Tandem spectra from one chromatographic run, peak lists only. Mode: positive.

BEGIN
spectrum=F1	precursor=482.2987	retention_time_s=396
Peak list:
482.299, int 1000 / 446.289, int 194 / 446.791, int 100 / 131.076, int 70 / 189.131, int 51 /
447.288, int 51 / 149.103, int 49 / 479.277, int 42 / 308.295, int 37 / 480.291, int 33 /
411.330, int 30 / 230.124, int 30 / 333.245, int 28 / 201.100, int 26 / 259.136, int 25 /
437.268, int 25 / 103.082, int 24 / 117.098, int 22 / 107.090, int 22 / 161.134, int 22 /
133.107, int 21 / 256.166, int 21 / 95.093, int 20 / 223.131, int 20 / 463.284, int 19 /
327.195, int 18 / 147.123, int 18 / 397.277, int 18 / 446.251, int 18 / 453.300, int 17 /
225.139, int 17 / 303.147, int 17
END

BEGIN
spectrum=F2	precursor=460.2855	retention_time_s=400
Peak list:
149.102, int 1000 / 460.284, int 680 / 151.082, int 539 / 189.132, int 360 / 161.139, int 162 /
191.112, int 141 / 175.117, int 134 / 203.148, int 109 / 95.095, int 96 / 189.167, int 83 /
121.107, int 81 / 215.181, int 77 / 93.078, int 73 / 109.106, int 73 / 205.128, int 71 /
424.283, int 68 / 147.122, int 67 / 423.328, int 67 / 133.105, int 60 / 203.117, int 58 /
425.345, int 57 / 105.079, int 55 / 123.123, int 55 / 165.094, int 52 / 457.333, int 46 /
150.104, int 43 / 149.137, int 41 / 135.087, int 41 / 431.288, int 41 / 152.079, int 40 /
175.152, int 39 / 163.154, int 38 / 255.213, int 38 / 173.142, int 38 / 119.090, int 37 /
121.070, int 37
END

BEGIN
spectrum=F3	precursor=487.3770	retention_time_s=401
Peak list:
484.350, int 1000 / 487.376, int 798 / 485.353, int 413 / 423.324, int 108 / 173.138, int 45 /
135.123, int 40 / 205.128, int 39 / 149.105, int 37 / 85.032, int 34
END

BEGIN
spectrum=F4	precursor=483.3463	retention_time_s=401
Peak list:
483.347, int 1000 / 481.330, int 207 / 446.283, int 16 / 333.243, int 15 / 464.287, int 14 /
446.783, int 12 / 397.275, int 12 / 133.107, int 12 / 463.284, int 9 / 189.135, int 8 /
173.141, int 8 / 107.093, int 8 / 143.093, int 8 / 149.100, int 8 / 441.343, int 8 /
480.320, int 8 / 163.115, int 8 / 119.090, int 7 / 165.098, int 7 / 465.276, int 7 /
255.220, int 7 / 147.124, int 7 / 184.079, int 7 / 123.053, int 6 / 171.122, int 6 /
203.151, int 6 / 385.344, int 6 / 131.092, int 6
END

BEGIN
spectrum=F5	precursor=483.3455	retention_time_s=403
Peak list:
483.346, int 1000 / 481.331, int 127 / 463.278, int 10 / 446.293, int 10 / 135.121, int 8 /
147.127, int 8 / 333.243, int 7 / 241.156, int 6 / 121.106, int 5 / 467.304, int 5
END

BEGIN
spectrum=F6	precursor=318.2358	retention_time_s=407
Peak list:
95.091, int 1000 / 109.106, int 979 / 121.107, int 973 / 135.126, int 841 / 161.137, int 835 /
83.094, int 807 / 149.015, int 724 / 185.052, int 711 / 107.092, int 697 / 149.138, int 683 /
133.106, int 655 / 147.120, int 628 / 137.100, int 593 / 239.104, int 593 / 271.125, int 593 /
295.164, int 586 / 147.003, int 559 / 213.083, int 552 / 123.125, int 531 / 179.149, int 531
END

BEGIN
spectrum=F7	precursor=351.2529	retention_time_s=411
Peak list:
351.254, int 1000 / 349.240, int 322 / 123.049, int 228 / 337.206, int 126 / 116.993, int 118 /
335.193, int 108 / 95.093, int 101 / 161.139, int 83 / 247.087, int 79 / 98.982, int 78 /
193.121, int 72 / 190.992, int 69 / 231.094, int 58 / 137.067, int 57 / 319.197, int 57 /
323.192, int 56 / 143.091, int 54 / 109.109, int 52 / 167.044, int 51 / 261.111, int 50 /
123.121, int 49 / 81.078, int 47 / 233.000, int 46 / 333.158, int 46 / 107.092, int 46 /
336.196, int 46 / 196.065, int 45 / 273.142, int 44 / 121.033, int 43 / 243.098, int 43 /
339.208, int 43
END

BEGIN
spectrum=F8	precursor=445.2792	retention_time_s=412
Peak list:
445.279, int 1000 / 149.102, int 328 / 409.267, int 260 / 409.770, int 227 / 189.134, int 209 /
230.120, int 145 / 201.100, int 139 / 181.084, int 119 / 425.338, int 118 / 150.104, int 95 /
151.080, int 73 / 159.120, int 70 / 175.116, int 70 / 194.107, int 68 / 180.078, int 66 /
203.146, int 65 / 121.106, int 61 / 223.133, int 59 / 173.089, int 55 / 153.073, int 54 /
288.168, int 54 / 160.064, int 54 / 255.216, int 53 / 174.097, int 50 / 147.123, int 48 /
81.077, int 48 / 145.107, int 47 / 337.209, int 47 / 109.108, int 43 / 145.074, int 43 /
261.157, int 42 / 161.135, int 42 / 259.138, int 42 / 161.103, int 40 / 443.307, int 40 /
107.092, int 39
END

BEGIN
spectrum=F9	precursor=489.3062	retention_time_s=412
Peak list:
489.306, int 1000 / 487.378, int 453 / 486.364, int 96 / 453.298, int 78 / 175.139, int 34 /
453.801, int 31 / 131.077, int 27 / 317.161, int 24 / 375.202, int 23 / 355.222, int 20 /
433.246, int 18 / 149.106, int 17 / 460.808, int 17 / 95.093, int 16 / 230.122, int 14 /
369.199, int 14 / 191.109, int 13
END

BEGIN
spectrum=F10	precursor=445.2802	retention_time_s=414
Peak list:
445.282, int 1000 / 149.102, int 402 / 189.132, int 185 / 409.270, int 159 / 409.771, int 159 /
230.122, int 133 / 120.087, int 131 / 181.084, int 131 / 135.124, int 109 / 174.095, int 98 /
194.110, int 94 / 425.342, int 94 / 201.100, int 83 / 223.130, int 82 / 151.081, int 80 /
159.122, int 80 / 147.121, int 73 / 199.153, int 73 / 175.116, int 72 / 259.140, int 65 /
145.106, int 64 / 95.092, int 62 / 150.106, int 62 / 443.323, int 55 / 133.108, int 55 /
149.138, int 54 / 107.091, int 53 / 355.219, int 51 / 135.093, int 47 / 443.362, int 44 /
166.091, int 43 / 109.107, int 43 / 153.072, int 43 / 337.204, int 42 / 203.182, int 41 /
121.110, int 39
END

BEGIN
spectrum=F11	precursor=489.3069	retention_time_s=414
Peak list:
489.306, int 1000 / 487.377, int 385 / 486.365, int 57 / 355.216, int 39 / 453.799, int 36 /
375.202, int 32 / 453.296, int 31 / 486.330, int 29 / 313.197, int 25 / 103.045, int 25 /
433.248, int 22 / 434.249, int 21 / 85.070, int 21 / 149.136, int 19 / 245.127, int 18 /
95.092, int 17 / 175.140, int 17 / 149.102, int 17 / 159.121, int 16
END

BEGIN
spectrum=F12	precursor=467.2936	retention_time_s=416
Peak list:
467.294, int 1000 / 465.301, int 295 / 149.102, int 196 / 189.132, int 162 / 175.116, int 54 /
184.054, int 38 / 411.364, int 35 / 289.137, int 34 / 292.301, int 30 / 438.298, int 29 /
249.108, int 29 / 229.134, int 28 / 389.221, int 25 / 447.253, int 24 / 337.203, int 24 /
107.091, int 24 / 159.124, int 24 / 173.093, int 23 / 187.155, int 23 / 301.166, int 23 /
427.286, int 23 / 347.130, int 22 / 151.084, int 21 / 281.164, int 21 / 355.214, int 21 /
97.109, int 20 / 223.114, int 20 / 345.124, int 20
END

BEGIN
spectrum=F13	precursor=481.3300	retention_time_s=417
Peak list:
481.331, int 1000 / 317.249, int 146 / 187.040, int 54 / 318.253, int 38 / 184.078, int 35 /
104.114, int 25 / 149.100, int 20 / 224.098, int 19 / 125.007, int 16 / 479.300, int 13 /
165.096, int 12 / 240.106, int 12 / 188.045, int 10 / 337.208, int 10 / 103.047, int 10 /
315.229, int 9 / 478.282, int 8 / 293.275, int 8 / 107.091, int 7 / 478.317, int 7 /
86.102, int 7 / 135.088, int 6 / 109.108, int 6 / 119.089, int 6 / 356.144, int 6 /
151.081, int 6
END

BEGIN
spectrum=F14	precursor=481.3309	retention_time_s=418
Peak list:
481.331, int 1000 / 317.246, int 72 / 224.097, int 40 / 184.079, int 24 / 187.043, int 24 /
479.281, int 20 / 104.112, int 15 / 149.103, int 13 / 165.098, int 11 / 215.184, int 10 /
240.102, int 10 / 318.250, int 9 / 463.321, int 9 / 161.138, int 9 / 355.218, int 9 /
109.107, int 8 / 189.132, int 8 / 315.234, int 8 / 445.266, int 7 / 151.077, int 7 /
425.340, int 6 / 125.005, int 6 / 131.074, int 6 / 352.199, int 6 / 95.093, int 6
END

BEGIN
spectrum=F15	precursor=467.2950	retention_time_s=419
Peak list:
467.296, int 1000 / 465.302, int 191 / 149.102, int 163 / 189.134, int 95 / 175.118, int 43 /
320.205, int 38 / 427.284, int 38 / 438.296, int 37 / 337.211, int 37 / 131.091, int 35 /
201.101, int 30 / 447.300, int 30 / 180.109, int 29 / 99.088, int 27 / 174.096, int 27 /
223.114, int 27 / 289.141, int 26 / 147.120, int 25 / 263.126, int 25
END

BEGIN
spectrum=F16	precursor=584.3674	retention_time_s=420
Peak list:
584.367, int 1000 / 548.356, int 250 / 548.858, int 177 / 131.076, int 112 / 549.360, int 80 /
103.082, int 41 / 201.100, int 36 / 259.143, int 28 / 230.121, int 25 / 549.859, int 18 /
548.297, int 17 / 403.235, int 15 / 189.117, int 15 / 133.092, int 13 / 117.098, int 13 /
132.080, int 13 / 288.166, int 13 / 537.347, int 12 / 355.223, int 11 / 327.181, int 11 /
517.322, int 9 / 175.136, int 9 / 549.301, int 9 / 581.424, int 9 / 519.339, int 9 /
501.321, int 8 / 89.066, int 8 / 299.143, int 7
END

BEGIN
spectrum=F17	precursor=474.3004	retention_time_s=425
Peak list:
474.302, int 1000 / 438.291, int 281 / 438.794, int 234 / 439.297, int 68 / 230.123, int 55 /
430.301, int 48 / 201.101, int 44 / 131.075, int 38 / 371.297, int 30 / 201.010, int 29 /
426.804, int 26 / 149.100, int 25 / 431.308, int 24 / 181.086, int 23 / 451.277, int 22 /
165.096, int 22 / 223.137, int 21 / 313.203, int 20 / 413.245, int 20 / 417.291, int 19 /
174.096, int 19 / 107.093, int 19 / 472.343, int 18 / 426.295, int 18 / 147.122, int 18 /
281.143, int 17 / 205.129, int 15 / 447.298, int 15 / 439.794, int 15 / 246.032, int 15 /
331.216, int 15 / 252.153, int 14 / 445.800, int 14 / 359.220, int 14 / 152.037, int 14 /
471.346, int 14
END

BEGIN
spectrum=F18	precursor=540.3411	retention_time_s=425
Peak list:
540.340, int 1000 / 504.331, int 77 / 504.835, int 51 / 505.333, int 25 / 131.076, int 23 /
511.339, int 17 / 361.187, int 17 / 117.097, int 15 / 511.841, int 11 / 175.139, int 10 /
132.108, int 9 / 419.233, int 9 / 477.276, int 9 / 535.309, int 8 / 538.294, int 8 /
371.237, int 8 / 242.290, int 7 / 303.146, int 7 / 103.046, int 7 / 181.086, int 7 /
99.086, int 6 / 327.180, int 6 / 389.250, int 6 / 512.337, int 6 / 87.051, int 6
END

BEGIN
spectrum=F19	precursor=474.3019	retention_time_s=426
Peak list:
474.302, int 1000 / 438.293, int 369 / 438.794, int 199 / 439.294, int 80 / 201.101, int 64 /
230.122, int 47 / 194.116, int 42 / 165.095, int 38 / 223.135, int 33 / 149.103, int 27 /
426.293, int 25 / 189.132, int 23 / 439.796, int 21 / 173.089, int 21 / 131.076, int 20 /
135.123, int 20 / 174.094, int 20 / 159.124, int 19 / 281.152, int 18 / 201.012, int 18 /
203.117, int 18 / 429.292, int 17 / 93.078, int 17 / 259.143, int 17 / 121.109, int 16 /
123.122, int 16 / 288.162, int 16 / 109.110, int 16 / 149.140, int 15 / 327.177, int 14 /
471.344, int 13 / 451.282, int 13 / 472.356, int 13
END

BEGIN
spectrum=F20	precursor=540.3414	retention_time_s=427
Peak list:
540.341, int 1000 / 504.333, int 42 / 504.833, int 32 / 505.333, int 20 / 511.337, int 20 /
131.077, int 19 / 361.190, int 18 / 419.237, int 16 / 535.308, int 15 / 175.139, int 14 /
477.276, int 12 / 117.099, int 11 / 303.146, int 11 / 103.045, int 9 / 132.108, int 9 /
371.246, int 9 / 511.835, int 9 / 233.184, int 9 / 519.324, int 7 / 234.182, int 7 /
536.316, int 6 / 493.328, int 6 / 313.200, int 6 / 230.126, int 6 / 242.293, int 6 /
157.111, int 6 / 371.214, int 5 / 246.042, int 5
END

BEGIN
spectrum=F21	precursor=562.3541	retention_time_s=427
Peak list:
562.353, int 1000 / 526.346, int 81 / 526.844, int 39 / 533.352, int 36 / 131.077, int 34 /
405.214, int 25 / 559.332, int 24 / 527.341, int 22 / 347.171, int 20 / 429.301, int 19 /
533.854, int 19 / 175.140, int 16 / 242.289, int 13 / 99.086, int 13 / 147.123, int 11 /
537.313, int 11 / 331.210, int 11 / 526.280, int 11 / 255.161, int 10 / 463.248, int 10 /
527.849, int 10 / 313.202, int 9 / 146.068, int 9 / 403.244, int 9 / 133.090, int 9 /
103.082, int 9 / 492.316, int 8
END

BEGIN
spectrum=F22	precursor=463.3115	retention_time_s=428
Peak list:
151.081, int 1000 / 131.076, int 360 / 451.276, int 160 / 403.230, int 117 / 152.084, int 106 /
452.282, int 104 / 463.313, int 100 / 461.272, int 89 / 149.102, int 86 / 205.128, int 83 /
425.341, int 75 / 133.106, int 68 / 433.264, int 68 / 191.110, int 68 / 389.251, int 64 /
315.234, int 62 / 91.062, int 60 / 189.134, int 60 / 165.092, int 58 / 327.181, int 58 /
159.125, int 56 / 95.093, int 54 / 135.084, int 53 / 415.261, int 51
END

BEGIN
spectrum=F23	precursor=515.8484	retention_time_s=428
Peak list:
482.317, int 1000 / 433.240, int 452 / 117.096, int 407 / 489.324, int 405 / 514.252, int 398 /
513.323, int 394 / 513.354, int 392 / 491.293, int 340 / 482.819, int 317 / 375.202, int 305 /
513.297, int 292 / 175.140, int 274 / 331.213, int 247 / 389.263, int 237 / 131.077, int 232 /
489.827, int 224 / 255.161, int 222 / 447.297, int 205 / 353.199, int 197 / 163.154, int 189 /
421.312, int 183 / 434.253, int 176 / 99.088, int 172 / 299.148, int 170 / 119.092, int 166 /
347.177, int 164 / 443.255, int 164 / 361.217, int 162 / 236.167, int 160
END

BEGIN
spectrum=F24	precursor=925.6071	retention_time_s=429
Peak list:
922.009, int 1000 / 925.608, int 553 / 923.013, int 266 / 924.014, int 44 / 789.996, int 21
END

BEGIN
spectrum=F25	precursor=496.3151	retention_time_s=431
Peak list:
496.314, int 1000 / 467.310, int 41 / 389.220, int 26 / 116.077, int 21 / 467.814, int 21 /
447.249, int 21 / 331.174, int 19 / 477.327, int 15 / 429.293, int 15 / 194.105, int 14 /
493.294, int 14 / 273.134, int 12 / 453.256, int 11 / 451.274, int 10 / 468.311, int 10 /
494.348, int 10 / 461.285, int 10 / 147.125, int 9 / 345.242, int 9 / 233.180, int 9 /
460.303, int 9 / 117.098, int 9 / 161.137, int 9 / 175.139, int 9
END

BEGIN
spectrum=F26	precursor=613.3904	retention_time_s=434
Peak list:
613.387, int 1000 / 577.379, int 234 / 577.876, int 138 / 131.076, int 132 / 578.380, int 56 /
259.141, int 23 / 103.081, int 22 / 230.121, int 21 / 189.119, int 21 / 117.097, int 20 /
327.182, int 18 / 578.875, int 15 / 201.100, int 14 / 133.092, int 14 / 132.075, int 11 /
611.379, int 11 / 107.093, int 11 / 89.068, int 11 / 142.943, int 10 / 610.355, int 9 /
223.134, int 8 / 610.400, int 8 / 242.147, int 8 / 551.339, int 8 / 260.141, int 8 /
493.305, int 8 / 609.388, int 8 / 313.157, int 7 / 385.228, int 7
END

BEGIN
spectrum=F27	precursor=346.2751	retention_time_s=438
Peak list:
346.274, int 1000 / 179.150, int 45
END

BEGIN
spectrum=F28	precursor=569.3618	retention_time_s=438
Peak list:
569.362, int 1000 / 533.351, int 47 / 533.852, int 29 / 117.097, int 29 / 131.077, int 24 /
540.356, int 24 / 165.096, int 19 / 540.858, int 18 / 175.139, int 16 / 361.188, int 13 /
419.228, int 13 / 477.269, int 13 / 534.353, int 12 / 255.165, int 10 / 313.200, int 8 /
103.046, int 8 / 303.144, int 7 / 242.289, int 7 / 535.309, int 7 / 541.356, int 6 /
429.291, int 5 / 142.944, int 5
END

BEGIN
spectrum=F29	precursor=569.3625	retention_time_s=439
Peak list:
569.362, int 1000 / 533.352, int 43 / 540.359, int 23 / 533.856, int 23 / 165.096, int 21 /
131.076, int 20 / 117.098, int 20 / 175.138, int 17 / 361.185, int 16 / 540.860, int 14 /
419.231, int 14 / 103.044, int 12 / 303.143, int 12 / 142.944, int 9 / 477.273, int 9 /
534.358, int 8 / 541.359, int 7 / 389.252, int 7 / 313.205, int 7 / 233.178, int 7 /
99.087, int 6 / 255.161, int 6 / 535.311, int 5 / 59.061, int 5 / 242.291, int 5
END

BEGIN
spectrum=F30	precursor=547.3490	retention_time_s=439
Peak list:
547.348, int 1000 / 511.335, int 44 / 511.837, int 33 / 117.098, int 24 / 518.851, int 21 /
518.349, int 18 / 375.202, int 16 / 512.340, int 15 / 433.243, int 13 / 131.075, int 13 /
505.322, int 12 / 233.178, int 10 / 317.158, int 9 / 99.088, int 9 / 523.332, int 8 /
175.137, int 8 / 87.052, int 8 / 487.286, int 7 / 545.366, int 7 / 103.047, int 7 /
255.159, int 7 / 491.282, int 7 / 115.081, int 6 / 506.326, int 6 / 519.345, int 6 /
313.203, int 6
END

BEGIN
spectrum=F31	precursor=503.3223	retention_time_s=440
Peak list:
503.322, int 1000 / 467.312, int 479 / 467.816, int 256 / 468.317, int 88 / 131.077, int 64 /
501.352, int 46 / 500.378, int 31 / 259.143, int 27 / 103.083, int 25 / 230.123, int 25 /
201.101, int 24 / 181.086, int 19 / 461.270, int 19 / 117.098, int 18 / 468.811, int 16 /
451.279, int 15 / 290.181, int 15 / 331.210, int 14 / 389.246, int 14 / 288.164, int 12 /
174.096, int 12 / 371.243, int 12 / 403.230, int 10 / 223.131, int 10
END

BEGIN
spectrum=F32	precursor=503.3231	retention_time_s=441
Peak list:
503.321, int 1000 / 467.312, int 434 / 467.813, int 262 / 468.312, int 92 / 131.077, int 66 /
501.358, int 32 / 122.032, int 28 / 201.100, int 25 / 500.379, int 24 / 230.124, int 17 /
259.140, int 17 / 468.820, int 15 / 213.171, int 13 / 477.321, int 13 / 194.106, int 13 /
438.285, int 13 / 403.231, int 11 / 487.327, int 11 / 117.098, int 10 / 180.076, int 10 /
447.295, int 10
END

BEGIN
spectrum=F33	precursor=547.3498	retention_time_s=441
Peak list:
547.348, int 1000 / 518.345, int 23 / 117.097, int 23 / 511.339, int 22 / 523.333, int 21 /
175.139, int 18 / 375.204, int 16 / 433.242, int 15 / 511.840, int 15 / 512.341, int 14 /
518.840, int 12 / 103.045, int 12 / 317.161, int 11 / 131.075, int 11 / 505.322, int 10 /
491.287, int 9 / 545.363, int 9 / 157.127, int 9 / 313.198, int 8 / 233.178, int 6 /
184.076, int 6 / 255.160, int 6 / 544.316, int 6 / 216.104, int 6 / 519.346, int 6 /
161.086, int 6 / 492.290, int 5
END

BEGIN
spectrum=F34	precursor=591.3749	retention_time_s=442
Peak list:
591.375, int 1000 / 555.360, int 59 / 117.098, int 40 / 555.867, int 34 / 131.074, int 33 /
175.139, int 28 / 562.879, int 22 / 562.367, int 18 / 556.368, int 17 / 589.370, int 15 /
233.180, int 14 / 151.082, int 13 / 103.045, int 12 / 347.171, int 12 / 463.249, int 12 /
405.211, int 12 / 389.255, int 12 / 563.372, int 12 / 521.294, int 11 / 579.346, int 10 /
148.012, int 10 / 467.242, int 10 / 524.335, int 10 / 165.097, int 10 / 466.224, int 9 /
403.233, int 9 / 252.145, int 9 / 97.072, int 8 / 320.237, int 8
END

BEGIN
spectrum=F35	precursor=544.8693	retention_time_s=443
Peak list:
511.338, int 1000 / 518.345, int 713 / 523.328, int 704 / 117.096, int 646 / 505.325, int 592 /
375.200, int 586 / 433.246, int 545 / 131.077, int 401 / 511.827, int 386 / 518.839, int 363 /
103.046, int 350 / 317.160, int 334 / 175.137, int 302 / 524.338, int 271 / 99.087, int 262 /
541.346, int 235 / 233.179, int 231 / 543.315, int 229 / 245.126, int 226 / 519.335, int 211 /
313.201, int 206 / 157.126, int 199 / 161.085, int 199 / 331.216, int 188 / 543.367, int 182 /
491.291, int 181 / 487.321, int 168 / 541.863, int 161 / 512.338, int 148 / 371.249, int 143 /
236.081, int 137
END

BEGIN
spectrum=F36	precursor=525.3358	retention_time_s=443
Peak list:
525.335, int 1000 / 184.079, int 120 / 496.832, int 44 / 496.333, int 37 / 104.114, int 34 /
447.255, int 25 / 489.325, int 23 / 117.097, int 21 / 489.828, int 20 / 175.138, int 18 /
455.337, int 16 / 389.215, int 15 / 87.052, int 15 / 331.179, int 15 / 505.308, int 15 /
131.077, int 13 / 157.126, int 13 / 233.177, int 12 / 185.080, int 12 / 371.248, int 12 /
497.338, int 12 / 490.324, int 11 / 479.276, int 11 / 447.295, int 11 / 186.023, int 10 /
483.278, int 10 / 523.276, int 10 / 313.198, int 10 / 523.333, int 10
END

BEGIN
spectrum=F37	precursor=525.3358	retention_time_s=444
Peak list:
525.336, int 1000 / 184.079, int 75 / 496.333, int 56 / 489.324, int 28 / 496.840, int 25 /
87.052, int 18 / 104.113, int 18 / 313.206, int 15 / 331.173, int 15 / 389.254, int 14 /
523.329, int 14 / 489.831, int 11 / 497.344, int 11 / 447.262, int 10 / 455.336, int 10 /
117.096, int 10 / 389.213, int 10 / 505.323, int 10 / 522.328, int 10 / 233.180, int 10 /
185.083, int 9 / 175.138, int 9
END

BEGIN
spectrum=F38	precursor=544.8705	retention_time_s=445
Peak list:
511.340, int 1000 / 523.338, int 992 / 505.321, int 910 / 117.097, int 882 / 506.323, int 592 /
543.311, int 588 / 103.046, int 555 / 433.247, int 539 / 375.199, int 514 / 487.286, int 514 /
543.367, int 502 / 518.350, int 453 / 317.159, int 408 / 491.287, int 400 / 99.087, int 388 /
511.829, int 388 / 542.340, int 384 / 131.075, int 375 / 541.344, int 363 / 518.843, int 347 /
524.333, int 335 / 518.319, int 314 / 508.340, int 310
END

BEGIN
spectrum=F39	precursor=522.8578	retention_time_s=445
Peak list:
184.080, int 1000 / 496.331, int 625 / 389.218, int 438 / 117.099, int 428 / 331.175, int 382 /
447.261, int 358 / 104.114, int 215 / 131.075, int 191 / 505.311, int 174 / 496.827, int 172 /
487.326, int 169 / 175.144, int 161 / 521.358, int 158 / 429.286, int 155 / 489.320, int 152 /
521.278, int 151 / 371.233, int 146 / 133.100, int 138 / 255.161, int 137 / 383.200, int 135 /
117.059, int 128 / 223.114, int 128 / 157.129, int 126 / 519.654, int 123 / 489.831, int 118 /
313.200, int 117
END

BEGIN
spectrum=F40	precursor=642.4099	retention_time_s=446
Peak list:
642.409, int 1000 / 606.398, int 201 / 469.368, int 179 / 165.096, int 138 / 606.900, int 135 /
131.076, int 128 / 357.233, int 93 / 607.402, int 84 / 339.223, int 64 / 470.370, int 49 /
375.245, int 45 / 321.242, int 40 / 346.276, int 37 / 343.226, int 36 / 639.485, int 26 /
607.903, int 22 / 103.080, int 21 / 117.097, int 20 / 189.118, int 19 / 358.237, int 19 /
166.101, int 18 / 340.225, int 17 / 347.277, int 17 / 199.027, int 17 / 376.255, int 15 /
377.213, int 15 / 403.244, int 14 / 345.242, int 13 / 639.399, int 13 / 640.489, int 12 /
132.080, int 11 / 175.138, int 11 / 279.237, int 11 / 247.160, int 11 / 230.121, int 10 /
327.179, int 10
END

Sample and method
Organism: Mus musculus
Instrument: impact
This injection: extract: 50% methanol; method: LC-MS C18 positive ESI, maXis Impact; time: day 49 post-infection; latitude and longitude as deposited: 32.84 N, 117.26 W; health: Chagas disease (infected); infection phase: post; material: feces; treatment: Trypanosoma cruzi infection (CL+Luc)
Keywords: Chagas, fecal, Trypanosoma cruzi
MassIVE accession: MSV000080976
